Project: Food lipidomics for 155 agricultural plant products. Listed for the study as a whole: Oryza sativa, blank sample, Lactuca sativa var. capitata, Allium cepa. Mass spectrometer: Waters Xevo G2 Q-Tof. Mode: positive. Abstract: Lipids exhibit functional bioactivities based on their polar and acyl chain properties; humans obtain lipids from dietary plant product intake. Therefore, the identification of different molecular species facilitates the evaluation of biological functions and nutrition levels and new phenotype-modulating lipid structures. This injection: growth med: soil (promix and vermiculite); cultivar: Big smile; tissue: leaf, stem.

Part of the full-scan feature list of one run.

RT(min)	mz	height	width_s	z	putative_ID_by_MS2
2.54	181.124	3.6e3	9	1
2.56	525.378	1.3e4	4	1
2.56	179.072	7.1e3	7	-
2.56	599.407	4.2e3	7	-
2.56	507.367	3.7e3	5	1
2.58	825.547	2.7e3	9	1
2.59	824.549	8.0e3	6	1
2.59	367.285	3.8e3	4	-
2.61	840.544	3.2e3	5	1
2.61	566.391	2.0e3	11	-
2.61	1076.889	1.8e3	8	3
2.62	327.289	3.1e4	4	-
2.62	267.269	1.2e4	4	1
2.62	309.279	8.6e3	4	-
2.62	249.257	3.9e3	5	-
2.62	786.486	3.3e3	3	1
2.64	282.222	1.2e4	4	-
2.64	1148.997	7.3e3	4	3
2.68	601.423	3.4e5	6	1	C40H57O4+
2.68	583.414	3.1e4	6	1
2.68	491.352	2.8e3	6	1
2.70	481.352	6.8e4	5	1
2.70	463.341	1.3e4	9	-
2.70	987.603	6.4e3	6	-
2.70	1071.898	3.1e3	6	-
2.70	1072.564	2.5e3	5	-
2.74	179.071	1.3e4	6	1
2.74	498.378	1.2e4	5	1	C28H52NO6+
2.74	496.365	5.4e3	9	-
2.74	423.346	3.8e3	5	-
2.74	147.044	2.7e3	5	-
2.74	970.605	2.2e3	7	-
2.74	199.100	2.2e3	12	-
2.74	503.339	2.0e3	5	1
2.77	804.539	3.0e3	5	-
2.78	284.295	1.2e4	3	-
2.78	762.491	8.2e3	7	1
2.78	810.527	5.2e3	8	1
2.80	451.339	2.8e3	5	-
2.84	1143.335	1.1e4	3	3
2.84	228.196	4.4e3	4	-
2.84	1071.561	3.5e3	7	3
2.84	311.239	1.7e3	3	-
2.87	433.795	4.3e3	6	2
2.87	341.308	3.2e3	6	-
2.87	432.788	1.9e3	6	-
2.88	848.578	1.4e4	6	1
2.90	439.341	2.3e3	4	-
2.92	495.367	2.8e4	6	1
2.92	1066.561	1.0e4	6	1
2.92	1066.899	9.2e3	5	1
2.92	512.396	6.3e3	6	-
2.92	477.356	4.9e3	6	1
2.92	813.526	3.2e3	8	-
2.94	824.548	7.2e4	6	1
2.94	611.464	1.8e4	6	1
2.94	773.517	1.7e4	6	-
2.94	808.553	1.6e4	7	1
2.94	813.509	5.5e3	11	1
2.94	775.527	2.5e3	6	-
2.94	830.510	2.3e3	6	-
2.98	806.534	1.1e4	9	1
2.98	179.071	9.8e3	7	-
2.98	789.513	9.4e3	6	-
2.98	812.536	6.8e3	13	-
2.98	627.459	3.7e3	6	1
2.98	794.526	2.5e3	12	1
2.98	609.450	2.4e3	7	-
2.98	813.550	2.2e3	12	1
2.98	811.489	1.7e3	6	-
3.02	601.423	6.1e4	8	1	C40H57O4+
3.02	600.416	3.2e4	6	-
3.03	395.315	1.3e4	4	-
3.05	850.592	1.8e4	8	1
3.05	434.804	5.6e3	8	2
3.05	399.349	3.1e3	3	-
3.05	442.800	3.1e3	8	2
3.07	808.549	1.5e4	14	1
3.07	421.779	2.2e3	8	2
3.07	351.271	1.7e3	4	-
3.10	391.283	5.0e4	8	1
3.10	585.428	3.8e4	8	1
3.10	567.419	2.0e4	7	1
3.10	149.025	1.4e4	8	1
3.10	167.035	8.8e3	6	-
3.10	491.371	8.1e3	6	1
3.10	814.553	3.9e3	9	1
3.10	209.082	2.4e3	12	-
3.10	181.123	2.2e3	13	-
3.14	509.382	4.8e4	6	1
3.14	526.410	1.4e4	6	1
3.14	584.421	1.4e4	9	-
3.14	179.071	1.2e4	6	-
3.14	796.543	2.9e3	23	1
3.14	525.396	2.8e3	7	-
3.14	371.313	2.6e3	10	-
3.14	613.486	2.3e3	10	-
3.14	147.045	1.8e3	18	-
3.18	395.366	6.3e3	7	-
3.18	810.559	4.3e3	9	-
3.18	775.531	2.5e3	9	-
3.18	424.789	1.8e3	10	2
3.20	856.521	1.8e5	8	-	C45H78NO12S+
3.20	858.527	3.8e4	8	-
3.20	826.593	2.6e4	11	1
3.20	430.801	7.6e3	8	2
3.20	860.528	2.3e3	10	-
3.22	784.547	4.3e4	5	1
3.22	339.268	3.7e3	7	-
3.22	409.779	3.6e3	6	2
3.22	872.527	3.5e3	5	1
3.22	401.781	3.1e3	5	2
3.24	422.803	4.8e3	8	2
3.26	580.454	6.1e3	7	1
3.26	384.370	2.6e3	7	1
3.29	395.367	1.2e4	7	1
3.29	592.455	1.2e4	5	1
3.29	790.556	4.9e3	7	1
3.29	255.212	2.4e3	4	-
3.29	351.287	2.3e3	7	-
3.29	774.561	2.1e3	7	1
3.30	738.506	1.4e4	5	1	C41H73NO8P+
3.30	523.399	6.2e3	4	1
3.30	832.522	4.5e3	4	1
3.30	802.565	3.4e3	5	1
3.30	772.549	2.0e3	18	-
3.32	751.523	2.2e3	5	-
3.33	338.341	1.6e5	4	1	C22H44NO+
3.35	594.468	7.2e3	11	-	C35H64NO6+
3.35	425.799	2.8e3	12	2
3.37	858.537	7.3e4	7	1
3.37	397.382	5.0e4	6	-
3.37	595.474	1.4e4	10	1
3.37	409.778	3.5e3	6	-
3.37	755.526	2.6e3	6	1
3.41	969.563	3.9e3	7	-
3.41	586.442	2.1e3	14	-
3.44	953.564	2.0e4	5	-
3.44	459.361	5.8e3	7	-
3.46	551.423	3.6e5	5	1
3.46	568.425	5.6e4	9	-
3.46	569.431	4.8e4	5	-
3.46	740.521	1.5e4	18	1
3.46	567.417	1.3e4	12	-
3.46	533.414	7.5e3	5	-
3.46	175.149	3.8e3	7	-
3.46	419.313	3.4e3	13	1
3.50	834.537	1.5e5	6	1
3.50	724.491	1.3e4	7	-
3.53	760.511	1.1e5	7	1
3.53	571.471	7.5e4	7	1
3.53	743.484	5.8e4	10	1
3.53	850.543	1.7e4	7	-
3.53	752.522	3.2e3	11	1
3.53	335.258	3.1e3	10	-
3.61	778.536	9.5e5	9	1	C44H76NO8P [M+H]+
3.61	762.526	1.5e5	9	-	PG 34:3, C40H73O10P [M+NH4]+
3.61	573.486	1.1e5	11	1
3.61	745.499	8.2e4	9	1	C40H73O10P [M+H]+
3.61	736.490	6.2e4	7	1	PE 36:6, C41H70NO8P [M+H]+
3.61	1524.037	4.0e4	7	1
3.61	764.531	1.9e4	7	-
3.64	1487.014	1.0e4	6	-
3.64	766.538	8.3e3	9	-
3.64	848.568	2.8e3	17	-
3.68	726.506	2.8e4	8	-
3.68	837.559	2.2e4	11	-
3.68	568.426	1.7e4	8	-
3.68	569.430	1.0e4	8	1
3.68	597.488	5.5e3	8	-
3.68	790.544	3.1e3	16	1
3.71	956.631	1.6e5	6	1
3.71	551.423	7.7e4	6	1
3.71	852.560	6.6e4	6	1	PI 34:2, C43H79O13P [M+NH4]+
3.71	429.372	4.5e4	6	-
3.71	754.538	3.0e4	8	-
3.71	576.506	1.9e4	13	1
3.71	756.546	4.2e3	11	-
3.71	1597.063	2.3e3	11	-
3.78	792.560	2.2e6	7	1
3.78	780.552	5.7e5	11	1	C44H78NO8P [M+H]+
3.78	613.481	2.7e5	9	1	C39H64O5 [M+H]+
3.78	1567.091	1.9e5	7	1
3.78	775.535	2.9e4	9	1
3.78	335.258	2.5e4	11	-
3.78	1540.079	1.4e4	11	-
3.78	833.587	1.4e4	9	-
3.78	757.525	1.3e4	9	-
3.78	1557.087	9.4e3	9	-
3.78	337.273	5.8e3	7	-
3.78	333.242	5.2e3	13	-
3.78	1561.094	2.0e3	11	-
3.78	780.342	1.7e3	9	-
3.82	738.508	1.0e5	7	-	PE 36:5, C41H72NO8P [M+H]+
3.82	764.542	4.8e4	11	1
3.82	747.516	2.6e4	9	1
3.82	742.535	1.2e4	9	1
3.82	702.503	1.2e4	15	1
3.82	1465.033	7.9e3	9	1
3.82	862.571	7.4e3	7	1
3.82	1491.057	5.1e3	11	-
3.82	1477.030	4.4e3	11	-
3.82	755.547	4.3e3	22	-
3.82	780.407	3.9e3	17	-
3.82	1529.071	3.2e3	13	-
3.82	1560.111	2.4e3	9	-
3.82	813.549	2.0e3	7	-
3.86	932.630	4.2e5	9	-
3.86	768.559	3.2e4	6	-
3.86	429.371	3.0e4	9	-
3.86	549.488	1.5e4	11	-
3.86	728.520	1.1e4	19	-
3.86	721.503	8.0e3	13	-
3.86	702.508	7.4e3	19	1
3.86	731.539	3.6e3	11	-
3.86	1501.043	2.5e3	15	-
3.86	599.505	2.3e3	22	-
3.86	838.609	2.1e3	8	-
3.89	716.565	6.5e4	9	1	C40H77NO9 [M+H]+
3.89	958.645	5.7e4	6	-
3.89	960.651	9.8e3	6	-
3.89	807.573	6.5e3	8	-
3.89	445.365	2.7e3	8	-
3.93	756.552	1.3e6	8	1	C42H78NO8P [M+H]+
3.93	1513.105	4.2e4	6	-
3.93	551.502	2.7e4	8	1
3.93	723.514	1.1e4	6	1
3.93	1479.064	9.6e3	8	1
3.93	1515.104	8.0e3	10	-
3.93	814.606	3.1e3	13	1
3.93	1504.070	1.8e3	10	-
3.96	794.576	5.1e5	6	1
3.96	714.505	1.4e5	6	1	PE 34:3, C39H72NO8P [M+H]+
3.96	615.497	7.4e4	6	1
3.96	1538.117	2.1e4	8	1
3.96	1492.054	1.1e4	10	1
3.96	1560.120	1.0e4	6	1
3.96	597.488	5.8e3	8	1
3.96	1505.074	3.8e3	11	-
4.00	782.567	7.9e5	11	1
4.00	1470.058	1.9e4	11	1
4.00	744.551	1.6e4	9	1
4.00	1496.070	1.5e4	9	-
4.00	1564.132	9.2e3	9	1
4.00	1443.042	7.0e3	9	1
4.00	1518.072	6.7e3	9	-
4.00	1454.027	6.6e3	7	1
4.00	1498.081	6.4e3	11	1
4.00	750.536	5.6e3	7	-
4.00	1507.083	2.0e3	9	-
4.03	741.524	6.2e4	11	-
4.03	577.518	2.3e4	7	1
4.03	766.557	2.3e4	13	1
4.03	704.521	2.1e4	9	1
4.03	1469.061	1.0e4	11	-
4.03	880.586	2.8e3	11	-
4.03	603.532	2.8e3	7	-
4.03	1533.088	2.6e3	11	-
4.03	782.718	2.1e3	9	-
4.07	934.644	8.8e4	7	-
4.07	808.575	1.5e4	13	1
4.07	732.550	1.1e4	9	1
4.07	687.488	1.7e3	11	-
4.14	770.572	1.3e5	8	1
4.14	1516.126	7.4e4	8	1
4.14	592.501	9.1e3	6	-
4.14	1511.108	8.6e3	6	-
4.14	758.705	6.5e3	8	-
4.14	1514.114	5.9e3	8	1
4.14	1541.122	5.0e3	8	-
4.14	868.640	2.3e3	8	-
4.14	573.482	2.3e3	8	-
4.18	758.565	1.5e6	8	1
4.18	1474.081	5.7e4	6	1
4.18	758.871	8.1e3	6	-
4.18	816.617	4.8e3	17	-
4.18	758.925	3.3e3	11	-
4.18	758.323	2.1e3	13	-
4.18	758.787	2.1e3	13	-
4.21	716.518	3.7e5	9	1	PE 34:2, C39H74NO8P [M+H]+
4.21	796.589	1.5e5	9	1
4.21	960.658	4.5e4	9	1
4.21	617.512	2.2e4	9	-
4.21	951.580	1.1e4	7	-
4.21	1495.080	7.5e3	6	-
4.21	1537.126	6.6e3	6	-
4.21	749.527	3.0e3	6	-
4.21	599.499	2.8e3	15	-
4.21	905.506	2.7e3	25	-
4.21	919.556	2.0e3	13	-
4.25	1542.135	1.0e4	9	1
4.25	1500.090	7.2e3	9	1
4.29	784.580	2.9e5	15	1
4.29	630.506	6.1e4	7	-	DG 36:6, C39H64O5 [M+NH4]+
4.29	742.534	2.5e4	11	1	PE 36:3, C41H76NO8P [M+H]+
4.29	579.532	2.0e4	7	-
4.29	751.543	9.6e3	9	-
4.29	746.563	3.7e3	11	1
4.29	923.514	2.4e3	17	1
4.29	1568.164	2.2e3	9	-
4.29	706.531	2.0e3	13	-
4.32	769.568	6.4e3	9	-
4.32	842.635	2.6e3	15	1
4.32	551.425	1.9e3	15	-
4.36	430.379	1.0e5	8	1
4.36	429.371	5.1e4	8	-
4.36	810.598	2.5e4	15	1	PC 38:4, C46H84NO8P [M+H]+
4.36	925.524	3.6e3	13	1
4.36	732.550	3.0e3	11	-
4.39	772.587	8.8e4	8	1
4.39	593.512	7.0e3	8	-
4.39	730.536	4.4e3	13	1
4.43	963.676	1.2e4	8	-
4.46	907.517	4.0e5	8	1
4.46	798.605	3.9e4	10	1
4.46	718.537	4.4e3	8	1
4.46	619.529	3.6e3	12	-
4.46	839.629	2.2e3	8	1
4.49	906.509	1.0e4	8	-
4.53	760.581	1.3e5	14	1	PC 34:1, C42H82NO8P [M+H]+
4.56	632.522	8.8e4	12	-	DG 36:5, C39H66O5 [M+NH4]+
4.56	634.529	8.9e3	8	-
4.56	616.501	4.9e3	8	-
4.56	896.669	4.8e3	8	-
4.56	897.686	2.2e3	14	-
4.59	967.542	4.3e3	10	1
4.62	786.597	2.0e5	10	1	C44H85NO8P+
4.62	744.550	2.0e4	6	1
4.62	445.368	2.8e3	14	-
4.62	597.487	2.0e3	8	-
4.62	844.651	1.9e3	6	1
4.64	770.570	4.4e3	16	1
4.67	774.603	1.1e4	5	1
4.67	537.534	7.8e3	6	-
4.67	889.508	5.2e3	6	-
4.67	891.511	1.8e3	9	1
4.69	569.432	9.0e3	9	-
4.72	907.521	1.4e5	7	1
4.72	568.427	6.6e3	10	-
4.75	906.518	3.3e3	8	-
4.78	608.525	1.5e5	8	1
4.78	591.499	2.2e4	6	1
4.78	800.622	7.8e3	15	1
4.78	335.259	5.0e3	6	-
4.78	430.375	3.3e3	29	1
4.78	885.553	2.0e3	11	-
4.78	819.665	1.9e3	6	-
4.82	634.541	9.2e4	8	1
4.82	816.658	6.3e4	8	1
4.82	573.487	5.8e3	8	1
4.82	655.608	3.2e3	6	-
4.85	812.617	1.3e4	21	1	PC 38:3, C46H86NO8P [M+H]+
4.85	617.516	9.2e3	8	-
4.85	570.440	2.2e3	6	-
4.85	639.501	2.1e3	8	-
4.89	599.504	4.8e3	9	1
4.92	891.529	4.1e4	7	1
4.92	869.559	2.7e3	10	1
4.94	890.523	6.6e3	6	-
4.94	783.579	2.1e3	15	-
4.97	788.617	1.6e4	13	1	PC 36:1, C44H86NO8P [M+H]+
4.98	757.563	1.9e3	13	-
5.01	830.674	2.5e4	7	1
5.01	668.618	3.2e3	5	-
5.04	663.454	2.9e4	6	1	Tris(2,4-di-tert-butylphenyl)phosphate, C42H63O4P [M+H]+
5.04	909.537	6.5e3	8	1
5.04	681.484	5.3e3	6	1
5.04	910.537	3.9e3	11	-
5.07	610.540	2.4e5	7	1	DG 34:2, C37H68O5 [M+NH4]+
5.07	313.272	2.6e4	7	-
5.07	337.273	1.6e4	7	1
5.07	593.515	1.1e4	7	1
5.07	615.495	7.4e3	8	-
5.07	652.584	5.2e3	8	1
5.07	624.556	2.4e3	7	-
5.11	575.504	2.4e4	11	1
5.11	800.652	2.9e3	7	-
5.11	925.534	2.6e3	11	-
5.11	772.593	1.9e3	11	-
5.12	636.557	3.0e4	5	1	DG 36:3, C39H70O5 [M+NH4]+
5.12	814.634	1.1e4	7	1	PC 38:2, C46H88NO8P [M+H]+
5.12	844.609	2.4e3	12	1
5.15	885.556	3.0e4	8	1
5.15	654.604	1.2e4	5	1
5.15	601.524	1.9e3	6	-
5.22	893.544	6.9e5	9	1
5.22	1340.816	2.5e3	5	2
5.26	892.537	9.9e4	8	-
5.26	570.442	6.6e3	8	1
5.26	891.532	4.9e3	7	-
5.28	844.688	5.1e4	7	1	C48H93NO10 [M+H]+
5.28	682.636	5.5e3	8	-
5.28	907.525	5.4e3	8	1
5.28	937.537	4.3e3	8	1
5.28	798.602	3.5e3	8	-
5.30	885.555	1.1e4	8	-
5.30	786.599	2.3e3	10	-
5.33	552.431	3.0e4	16	1
5.33	814.636	4.5e3	6	-
5.33	872.579	3.6e3	8	-
